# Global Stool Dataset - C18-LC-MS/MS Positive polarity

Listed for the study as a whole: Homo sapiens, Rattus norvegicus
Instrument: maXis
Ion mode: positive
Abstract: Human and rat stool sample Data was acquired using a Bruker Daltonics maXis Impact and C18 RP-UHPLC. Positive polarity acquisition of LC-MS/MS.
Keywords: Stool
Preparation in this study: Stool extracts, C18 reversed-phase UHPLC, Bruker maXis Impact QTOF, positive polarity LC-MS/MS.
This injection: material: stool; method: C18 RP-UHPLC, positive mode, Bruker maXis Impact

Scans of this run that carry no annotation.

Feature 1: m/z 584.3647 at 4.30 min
[
(120.081 92)
(170.060 134)
(180.102 127)
(181.098 123)
(199.179 320)
(209.091 108)
(227.175 190)
(229.154 1000)
(230.156 120)
(340.186 105)
]

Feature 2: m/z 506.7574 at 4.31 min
[
(102.056 382)
(120.081 837)
(129.102 361)
(136.075 605)
(156.076 1000)
(173.091 766)
(215.137 417)
(217.133 514)
(229.154 444)
(245.128 445)
]

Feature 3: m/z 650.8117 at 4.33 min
[
(110.071 424)
(136.075 831)
(156.075 1000)
(157.061 420)
(201.122 611)
(202.083 424)
(229.153 530)
(245.122 504)
(263.099 455)
(269.157 483)
]

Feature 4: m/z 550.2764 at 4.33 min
[
(116.070 716)
(120.080 760)
(129.102 585)
(136.075 516)
(146.083 673)
(156.076 539)
(180.101 1000)
(229.155 633)
(259.165 926)
(263.138 633)
]

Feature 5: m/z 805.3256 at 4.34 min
[
(136.075 959)
(159.091 1000)
(262.118 389)
(273.133 790)
(301.127 622)
(341.180 427)
(358.148 497)
(470.188 423)
(487.188 427)
(667.304 391)
]

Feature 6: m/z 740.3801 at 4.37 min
[
(120.081 275)
(129.101 237)
(147.076 214)
(157.061 438)
(175.072 258)
(228.098 811)
(229.154 1000)
(246.107 246)
(316.126 278)
(333.142 458)
]

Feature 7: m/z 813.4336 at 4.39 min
[
(229.116 247)
(229.155 1000)
(244.092 306)
(444.207 160)
(454.194 150)
(472.204 384)
(557.292 285)
(585.286 611)
(586.290 245)
(813.435 214)
]

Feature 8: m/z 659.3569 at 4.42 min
[
(120.081 178)
(147.077 148)
(157.061 277)
(175.071 217)
(201.124 148)
(226.154 339)
(228.097 642)
(229.154 1000)
(246.108 260)
(493.287 146)
]

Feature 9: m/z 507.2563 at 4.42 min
[
(120.081 611)
(136.075 780)
(180.101 316)
(215.138 326)
(229.155 340)
(288.134 319)
(289.118 538)
(331.142 319)
(394.172 383)
(507.252 1000)
]

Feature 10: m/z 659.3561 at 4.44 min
[
(120.081 145)
(147.075 129)
(157.060 277)
(175.071 217)
(226.155 299)
(228.098 548)
(229.154 1000)
(230.156 159)
(246.107 188)
(333.140 128)
]

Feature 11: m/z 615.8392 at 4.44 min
[
(120.080 180)
(129.103 188)
(131.081 259)
(159.076 359)
(171.111 184)
(199.107 162)
(226.154 406)
(229.154 1000)
(230.155 170)
(268.131 171)
]

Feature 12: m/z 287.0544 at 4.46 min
[
(110.071 221)
(121.065 198)
(128.107 307)
(153.018 265)
(171.048 198)
(173.094 295)
(185.095 293)
(203.080 415)
(270.078 193)
(287.056 1000)
]

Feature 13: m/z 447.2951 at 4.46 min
[
(108.081 46)
(159.091 51)
(168.101 211)
(180.100 51)
(287.054 1000)
(288.057 127)
(304.202 53)
(322.212 183)
(323.213 43)
(447.295 473)
]

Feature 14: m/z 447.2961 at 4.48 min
[
(108.081 137)
(150.091 85)
(168.102 436)
(180.101 88)
(287.055 745)
(288.059 127)
(304.201 97)
(322.212 454)
(323.215 101)
(447.296 1000)
]

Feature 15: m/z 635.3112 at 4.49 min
[
(110.071 531)
(120.081 490)
(129.102 575)
(136.077 481)
(159.091 429)
(173.129 452)
(180.102 1000)
(202.083 551)
(229.154 652)
(262.121 531)
]

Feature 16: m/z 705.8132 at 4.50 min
[
(120.080 353)
(136.076 673)
(165.053 446)
(182.081 910)
(229.153 468)
(234.124 1000)
(235.130 341)
(260.085 403)
(295.164 349)
(525.228 599)
]

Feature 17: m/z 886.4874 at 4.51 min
[
(242.150 175)
(311.170 214)
(328.152 159)
(329.182 180)
(424.257 133)
(427.217 155)
(442.263 167)
(445.229 1000)
(446.233 226)
(886.487 307)
]

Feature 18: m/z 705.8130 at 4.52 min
[
(120.082 507)
(136.075 840)
(165.053 630)
(182.080 817)
(215.137 406)
(229.153 1000)
(234.123 781)
(260.090 348)
(262.118 434)
(525.227 396)
]

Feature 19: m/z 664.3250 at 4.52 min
[
(110.072 1000)
(120.081 740)
(159.094 555)
(187.107 813)
(202.082 456)
(215.139 998)
(217.082 505)
(233.165 456)
(235.111 471)
(261.159 803)
]

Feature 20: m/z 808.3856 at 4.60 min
[
(169.097 934)
(235.106 286)
(240.170 401)
(263.101 426)
(268.163 688)
(279.133 1000)
(360.155 778)
(431.192 975)
(530.259 872)
(531.265 251)
]

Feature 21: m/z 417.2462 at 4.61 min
[
(132.080 219)
(159.091 1000)
(170.060 297)
(180.101 272)
(187.086 362)
(193.096 320)
(255.148 389)
(272.137 456)
(272.176 244)
(294.156 437)
]

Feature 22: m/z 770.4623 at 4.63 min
[
(180.102 309)
(215.139 1000)
(229.119 555)
(316.185 537)
(342.202 462)
(439.252 247)
(443.251 244)
(455.287 239)
(538.319 288)
(556.331 358)
]

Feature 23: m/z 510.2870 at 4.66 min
[
(110.071 438)
(120.080 863)
(129.102 704)
(136.075 611)
(180.101 1000)
(211.107 577)
(328.114 485)
(412.320 475)
(414.334 748)
(430.333 796)
]

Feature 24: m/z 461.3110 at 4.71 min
[
(108.080 116)
(120.081 124)
(150.090 71)
(168.101 402)
(180.101 225)
(303.168 87)
(318.215 108)
(336.228 304)
(337.229 73)
(461.312 1000)
]

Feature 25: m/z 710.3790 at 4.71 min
[
(120.080 331)
(180.101 181)
(219.149 531)
(229.153 172)
(233.164 210)
(234.171 134)
(247.143 1000)
(248.146 195)
(360.228 241)
(457.231 212)
]

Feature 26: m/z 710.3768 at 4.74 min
[
(120.081 420)
(136.075 288)
(180.102 722)
(219.148 563)
(229.157 272)
(247.144 1000)
(248.146 222)
(360.227 499)
(369.221 242)
(457.232 260)
]

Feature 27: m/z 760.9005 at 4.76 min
[
(136.076 361)
(145.097 197)
(155.082 197)
(173.092 191)
(201.123 1000)
(215.137 190)
(219.132 386)
(229.119 620)
(265.155 204)
(730.346 246)
]

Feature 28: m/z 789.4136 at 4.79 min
[
(166.085 422)
(180.099 385)
(229.156 443)
(292.199 644)
(307.166 436)
(483.263 459)
(601.294 399)
(757.387 931)
(758.396 466)
(789.414 1000)
]

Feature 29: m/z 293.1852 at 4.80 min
[
(105.070 177)
(135.117 151)
(137.002 177)
(147.116 283)
(154.080 164)
(159.113 149)
(166.085 167)
(240.149 175)
(246.044 1000)
(247.044 251)
]

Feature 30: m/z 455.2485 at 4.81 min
[
(120.080 1000)
(164.069 437)
(166.084 797)
(180.100 757)
(185.164 683)
(213.156 388)
(328.172 414)
(330.088 502)
(385.195 364)
(414.296 376)
]
